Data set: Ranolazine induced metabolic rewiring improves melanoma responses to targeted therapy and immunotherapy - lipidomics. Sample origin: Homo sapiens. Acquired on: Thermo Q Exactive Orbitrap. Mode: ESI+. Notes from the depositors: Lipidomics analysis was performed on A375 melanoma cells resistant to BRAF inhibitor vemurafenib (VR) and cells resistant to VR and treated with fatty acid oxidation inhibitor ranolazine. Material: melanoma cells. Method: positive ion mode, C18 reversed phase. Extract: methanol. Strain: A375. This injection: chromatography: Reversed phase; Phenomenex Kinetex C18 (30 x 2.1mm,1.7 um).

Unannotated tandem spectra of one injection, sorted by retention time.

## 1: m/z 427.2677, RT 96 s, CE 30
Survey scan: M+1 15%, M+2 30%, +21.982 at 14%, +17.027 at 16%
59.0612 [100]; 92.0999 [34]
169.0468 [31]; 132.8219 [30]
96.0188 [30]; 92.1049 [30]
101.8596 [26]; 138.0395 [26]
90.9064 [23]; 75.0958 [23]

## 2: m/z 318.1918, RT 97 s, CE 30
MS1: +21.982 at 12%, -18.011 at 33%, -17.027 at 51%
92.1049 [100]; 243.9497 [72]
99.0450 [72]; 218.0774 [72]
131.9301 [70]; 225.9415 [67]

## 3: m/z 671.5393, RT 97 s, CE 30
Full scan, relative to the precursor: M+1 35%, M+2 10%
59.0613 [100]; 92.1045 [29]
668.3488 [11]; 110.0680 [8]
283.8136 [8]; 190.2407 [8]
76.9150 [8]; 53.9582 [7]

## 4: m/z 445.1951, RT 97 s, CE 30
59.0614 [100]; 142.9481 [97]
92.1025 [15]; 175.0442 [14]
105.9361 [14]; 374.8765 [12]
211.0480 [11]; 136.1171 [11]

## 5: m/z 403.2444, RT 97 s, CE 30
59.0613 [100]; 92.1026 [61]
250.3023 [26]; 156.9348 [25]

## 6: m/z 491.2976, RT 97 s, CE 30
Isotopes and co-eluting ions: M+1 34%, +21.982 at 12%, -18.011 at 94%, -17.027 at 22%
59.0614 [100]; 336.5195 [23]
101.4433 [21]; 116.8901 [21]
96.4376 [21]; 66.3691 [19]
149.9645 [18]; 82.4106 [18]
56.2356 [18]; 57.2160 [16]
50.1977 [15]; 71.2722 [15]
73.2179 [15]

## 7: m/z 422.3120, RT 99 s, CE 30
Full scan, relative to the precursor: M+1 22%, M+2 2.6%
92.1035 [100]; 69.0707 [99]
95.0862 [91]; 81.0706 [80]
257.1754 [73]; 229.1420 [67]
243.1588 [66]; 83.0863 [63]
67.0551 [63]; 109.1017 [60]
97.1021 [55]; 271.1901 [50]
259.8482 [39]; 217.0211 [32]
73.1044 [29]; 55.0552 [27]

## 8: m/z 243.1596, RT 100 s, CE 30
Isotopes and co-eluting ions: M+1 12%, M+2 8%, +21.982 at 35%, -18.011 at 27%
92.1019 [100]; 243.1589 [94]
81.0707 [75]; 67.0550 [73]
57.0710 [41]

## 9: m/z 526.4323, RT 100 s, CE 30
89.0603 [100]; 92.1033 [62]
133.0867 [58]; 341.3053 [57]
59.0613 [56]; 171.8629 [54]
106.0503 [54]; 136.8620 [50]
206.9614 [49]

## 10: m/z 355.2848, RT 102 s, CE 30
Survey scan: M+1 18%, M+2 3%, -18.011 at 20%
59.0613 [100]; 355.2801 [95]
103.0759 [90]; 205.9050 [73]
109.1017 [73]; 57.9708 [68]
54.0719 [50]

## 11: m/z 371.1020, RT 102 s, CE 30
73.0475 [100]; 91.0580 [96]
59.0613 [66]; 285.0089 [56]
92.1015 [44]; 129.0556 [41]
65.9367 [37]; 238.2782 [36]
67.0022 [32]

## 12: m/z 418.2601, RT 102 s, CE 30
191.1068 [100]; 92.1029 [77]
135.0800 [62]; 59.0613 [47]
88.1129 [44]; 311.7417 [39]
184.9519 [35]; 209.1188 [34]
95.0853 [32]; 83.0121 [30]
50.9850 [29]

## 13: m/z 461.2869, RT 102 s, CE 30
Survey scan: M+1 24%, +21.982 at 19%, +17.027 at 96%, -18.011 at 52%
59.0613 [100]; 198.1714 [23]
346.5371 [21]; 142.6342 [17]
295.9428 [16]

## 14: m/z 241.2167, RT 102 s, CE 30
98.9758 [100]; 116.9865 [75]
92.1036 [40]; 241.2168 [23]
140.0024 [22]; 81.0704 [18]
125.0958 [16]; 142.8432 [14]
80.1019 [13]; 71.0657 [12]
54.0388 [11]

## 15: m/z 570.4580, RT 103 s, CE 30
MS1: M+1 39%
89.0601 [100]; 88.1128 [97]
59.0614 [58]; 327.1147 [56]
122.0260 [51]

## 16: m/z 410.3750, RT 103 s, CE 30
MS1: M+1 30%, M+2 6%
59.0614 [100]; 92.1026 [30]
276.7794 [26]; 181.8362 [22]

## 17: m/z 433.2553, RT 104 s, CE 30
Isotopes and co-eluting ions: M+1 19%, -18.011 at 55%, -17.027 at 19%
59.0614 [100]; 134.9732 [19]
64.6250 [19]; 230.1143 [18]
70.7412 [16]; 89.3219 [15]
51.6312 [15]; 53.6344 [14]
51.8489 [14]

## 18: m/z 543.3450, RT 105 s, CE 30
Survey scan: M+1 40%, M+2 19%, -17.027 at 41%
59.0614 [100]; 92.1013 [9]
167.0598 [7]; 262.3069 [7]
132.0158 [6]; 317.2594 [5]
74.9386 [5]; 87.0408 [5]

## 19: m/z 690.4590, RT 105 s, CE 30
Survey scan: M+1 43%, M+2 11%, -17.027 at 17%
259.1700 [100]; 215.8776 [90]
683.8356 [86]; 166.0973 [82]

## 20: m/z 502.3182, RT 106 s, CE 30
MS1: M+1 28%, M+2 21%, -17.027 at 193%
133.1020 [100]; 88.1124 [100]
92.1050 [94]; 59.0615 [87]
488.7525 [77]; 225.1108 [73]
298.7059 [69]; 450.5440 [69]
385.7454 [68]; 202.2605 [67]
145.0411 [64]; 129.9447 [57]
61.8984 [55]

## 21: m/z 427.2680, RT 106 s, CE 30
92.1045 [100]; 59.0613 [70]
129.0929 [33]; 198.0304 [32]
92.0986 [32]; 395.4615 [32]
108.0653 [29]

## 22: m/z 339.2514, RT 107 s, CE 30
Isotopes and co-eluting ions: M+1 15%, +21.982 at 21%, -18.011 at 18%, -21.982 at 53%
92.1024 [100]; 130.3363 [96]
91.1625 [87]; 192.7068 [87]
260.0660 [83]; 52.1606 [74]
53.4221 [73]

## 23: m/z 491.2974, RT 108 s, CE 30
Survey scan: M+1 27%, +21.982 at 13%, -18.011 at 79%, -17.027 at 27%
59.0614 [100]; 179.9472 [20]
304.1648 [20]; 111.9379 [20]
102.0316 [17]

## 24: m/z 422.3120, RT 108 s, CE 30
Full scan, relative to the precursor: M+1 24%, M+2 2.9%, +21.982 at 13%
129.4998 [100]; 97.2631 [92]
165.9271 [88]; 158.6748 [88]
233.1947 [85]; 102.8058 [85]
133.4592 [84]; 78.0946 [83]
71.1783 [80]; 59.1480 [73]

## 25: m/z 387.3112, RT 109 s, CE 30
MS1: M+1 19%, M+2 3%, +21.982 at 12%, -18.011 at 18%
59.0613 [100]; 57.0346 [68]
71.0863 [53]; 75.0449 [48]
109.1020 [41]; 95.0860 [39]
57.0708 [38]; 83.0860 [33]
168.9185 [29]; 63.9822 [28]

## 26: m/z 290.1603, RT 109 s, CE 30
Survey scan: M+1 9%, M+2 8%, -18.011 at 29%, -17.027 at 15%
92.1029 [100]; 169.0866 [62]
273.9532 [44]; 68.0593 [40]

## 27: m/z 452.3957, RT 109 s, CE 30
89.0603 [100]; 280.2997 [88]
133.0854 [67]; 104.0815 [60]
388.7151 [60]; 69.0576 [48]

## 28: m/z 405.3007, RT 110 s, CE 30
59.0613 [100]; 92.1013 [63]
405.3012 [56]; 403.0186 [37]
360.9919 [36]; 100.8666 [32]
143.8916 [32]; 66.8858 [28]
56.9653 [26]; 57.0023 [26]

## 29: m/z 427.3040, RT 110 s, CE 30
427.3015 [100]; 59.0613 [70]
324.3257 [61]; 89.9633 [31]
83.9913 [27]

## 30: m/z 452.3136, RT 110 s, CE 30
89.0603 [100]; 92.1037 [92]
280.3011 [74]; 325.2182 [64]
398.1264 [60]; 262.7919 [56]
239.1501 [55]; 219.9509 [51]
62.0752 [48]; 227.8766 [44]
50.9402 [40]

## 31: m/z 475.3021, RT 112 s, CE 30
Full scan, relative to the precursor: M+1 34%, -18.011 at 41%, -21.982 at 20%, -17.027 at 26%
59.0614 [100]; 92.1025 [28]
217.2155 [16]; 280.9061 [16]
132.8284 [15]; 415.4043 [15]
420.1169 [15]; 66.0540 [14]
54.0810 [14]; 55.9236 [12]

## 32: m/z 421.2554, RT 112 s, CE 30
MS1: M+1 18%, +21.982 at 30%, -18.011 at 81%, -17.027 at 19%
59.0614 [100]; 92.1045 [24]
101.9579 [12]; 161.0666 [11]
114.9198 [11]; 68.0222 [11]
130.8768 [10]

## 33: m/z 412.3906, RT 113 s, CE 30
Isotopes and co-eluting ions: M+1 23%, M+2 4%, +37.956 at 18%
59.0613 [100]; 92.1032 [15]
142.9662 [11]; 66.9995 [10]

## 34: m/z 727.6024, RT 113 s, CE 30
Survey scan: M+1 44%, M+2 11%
59.0613 [100]; 362.9025 [3]
208.1240 [3]; 227.7910 [3]
200.0675 [3]; 435.7999 [3]
366.3072 [2]; 146.9230 [2]
208.1038 [2]; 53.9040 [2]
121.1589 [2]

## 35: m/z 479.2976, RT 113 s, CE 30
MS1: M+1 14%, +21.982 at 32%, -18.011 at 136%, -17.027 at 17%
59.0614 [100]; 414.7051 [11]
283.0333 [11]; 55.9042 [7]

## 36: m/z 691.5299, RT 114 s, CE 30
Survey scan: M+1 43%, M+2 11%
691.5305 [100]; 92.1041 [8]
379.2643 [5]; 59.0613 [4]
453.2997 [3]; 239.8845 [3]
485.9758 [3]; 89.0553 [2]
103.9002 [2]; 57.0594 [2]
54.0146 [2]

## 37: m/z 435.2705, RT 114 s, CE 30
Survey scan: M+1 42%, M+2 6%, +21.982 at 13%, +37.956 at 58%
59.0614 [100]; 104.9930 [50]
92.1041 [39]; 353.2661 [22]
169.0582 [13]; 85.8896 [13]

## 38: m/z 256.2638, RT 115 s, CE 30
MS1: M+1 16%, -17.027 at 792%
256.2632 [100]; 92.1005 [11]
92.1052 [10]; 100.9962 [9]
88.0763 [9]; 100.8868 [8]

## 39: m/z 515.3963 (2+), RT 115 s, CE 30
350.2579 [100]; 231.1432 [42]
112.0284 [14]; 223.0497 [14]
387.2400 [14]; 313.2056 [13]
350.7592 [10]; 92.1008 [6]
295.1937 [5]; 92.1068 [5]
85.1015 [4]; 313.2739 [4]
149.0128 [4]; 95.0862 [4]
890.4565 [4]; 1014.5668 [4]
877.3541 [4]; 427.2280 [4]
122.1948 [3]; 270.7984 [3]
98.7686 [3]; 169.2902 [3]

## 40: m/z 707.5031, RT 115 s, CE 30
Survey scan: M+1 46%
685.3839 [100]; 175.0654 [90]
488.8331 [89]; 168.0119 [86]
97.0604 [81]; 126.9572 [76]
142.1079 [73]; 109.0734 [73]
53.0657 [64]

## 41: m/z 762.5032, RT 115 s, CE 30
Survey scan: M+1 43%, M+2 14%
313.2062 [100]; 432.2259 [64]
331.2157 [55]; 295.1936 [27]
369.2321 [22]; 107.0816 [22]
573.0787 [21]; 497.0536 [20]
184.0743 [20]; 425.6852 [19]

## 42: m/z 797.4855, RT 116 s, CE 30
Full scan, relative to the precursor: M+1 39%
467.2073 [100]; 228.9776 [26]
92.1049 [21]; 210.2191 [15]
59.0611 [14]; 93.1228 [12]
70.0344 [10]

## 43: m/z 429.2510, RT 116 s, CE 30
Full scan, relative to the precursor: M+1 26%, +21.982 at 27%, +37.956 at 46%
59.0614 [100]; 313.2045 [91]
331.2161 [42]; 92.1016 [22]
358.3435 [22]; 241.0407 [22]
210.2140 [21]; 270.7634 [21]
314.3710 [20]; 158.8017 [20]
295.1960 [19]; 294.2647 [19]
316.1588 [18]; 69.8989 [17]
81.9000 [17]

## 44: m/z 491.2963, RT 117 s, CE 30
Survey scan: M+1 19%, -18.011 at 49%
59.0614 [100]; 92.1046 [17]
92.0997 [11]; 428.9088 [10]
445.3763 [10]; 405.0503 [10]
100.9205 [9]

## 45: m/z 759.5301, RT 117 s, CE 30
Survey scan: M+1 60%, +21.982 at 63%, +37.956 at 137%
313.2065 [100]; 92.1007 [42]
92.1067 [41]; 331.2165 [39]
350.4256 [21]; 59.0615 [21]

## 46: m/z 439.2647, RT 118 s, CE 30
59.0614 [100]; 92.1009 [17]
92.1056 [15]; 107.9677 [13]
314.3412 [12]; 262.7929 [11]
236.1232 [11]; 114.9229 [11]
179.8108 [11]; 52.9800 [9]

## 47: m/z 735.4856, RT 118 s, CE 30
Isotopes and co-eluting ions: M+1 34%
313.2062 [100]; 483.4823 [54]
72.1037 [50]; 449.2054 [50]
145.0276 [48]; 95.0443 [47]
108.0046 [46]; 73.0358 [37]

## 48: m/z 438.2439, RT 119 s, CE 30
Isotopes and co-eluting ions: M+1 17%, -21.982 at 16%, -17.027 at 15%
107.9672 [100]; 59.0614 [33]
92.1045 [32]; 210.8478 [19]
135.9784 [17]; 57.0082 [17]
53.0049 [14]; 70.9744 [14]
59.0201 [14]

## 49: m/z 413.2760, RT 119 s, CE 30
353.2664 [100]; 59.0613 [85]
175.0455 [75]; 101.0409 [40]
157.0672 [36]; 308.3665 [20]
165.2004 [18]; 77.9425 [17]
95.9032 [16]

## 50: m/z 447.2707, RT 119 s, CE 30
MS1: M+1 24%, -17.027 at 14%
59.0614 [100]; 348.2512 [12]
135.1330 [11]; 71.9556 [10]

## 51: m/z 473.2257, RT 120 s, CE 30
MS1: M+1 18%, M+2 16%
142.9484 [100]; 59.0613 [89]
175.0457 [23]; 142.9388 [15]
92.1049 [11]; 427.9503 [10]
329.2955 [10]; 136.8487 [9]
273.0932 [8]; 83.8724 [8]
58.9145 [7]

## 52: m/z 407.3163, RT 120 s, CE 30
59.0613 [100]; 123.1174 [33]
198.1312 [27]; 64.9518 [25]

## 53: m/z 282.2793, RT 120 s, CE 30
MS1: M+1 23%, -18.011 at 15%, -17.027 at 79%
92.1053 [100]; 149.1971 [41]
267.7008 [40]

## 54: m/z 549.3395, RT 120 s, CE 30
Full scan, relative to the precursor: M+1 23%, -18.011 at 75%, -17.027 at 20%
59.0614 [100]; 92.1057 [26]
330.1508 [23]; 92.1007 [22]
98.9055 [20]; 316.9715 [20]
351.9187 [19]

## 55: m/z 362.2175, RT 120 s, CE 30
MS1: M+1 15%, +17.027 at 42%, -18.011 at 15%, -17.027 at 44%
92.1016 [100]; 296.2576 [92]
355.9657 [91]; 53.9535 [77]

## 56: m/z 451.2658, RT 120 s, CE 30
59.0613 [100]; 210.1498 [13]
104.3047 [12]; 61.5531 [12]
71.5505 [11]; 95.5920 [11]
62.9309 [10]; 60.5644 [10]

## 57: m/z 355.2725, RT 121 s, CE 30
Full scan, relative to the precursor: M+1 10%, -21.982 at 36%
355.2734 [100]; 92.1033 [19]
59.0614 [17]; 103.0755 [17]
94.0823 [11]

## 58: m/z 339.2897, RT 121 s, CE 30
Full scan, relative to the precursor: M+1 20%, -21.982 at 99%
339.2887 [100]; 83.0863 [82]
81.0706 [76]; 121.1015 [75]
69.0707 [73]; 109.1015 [63]
97.1016 [60]; 95.0862 [49]
92.1030 [47]; 67.0552 [41]
71.0863 [40]; 55.0551 [37]
57.0344 [34]; 265.2512 [33]
57.0708 [32]; 135.1175 [32]
111.1485 [28]; 149.1327 [27]
286.3011 [25]; 293.1518 [24]

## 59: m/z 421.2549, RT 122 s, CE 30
59.0612 [100]; 92.1063 [39]
92.1005 [27]; 262.0555 [18]
123.9304 [17]; 308.8924 [16]
226.9240 [16]

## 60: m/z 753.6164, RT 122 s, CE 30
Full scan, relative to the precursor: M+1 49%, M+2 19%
59.0614 [100]; 92.1013 [34]
318.8411 [17]; 92.8889 [16]
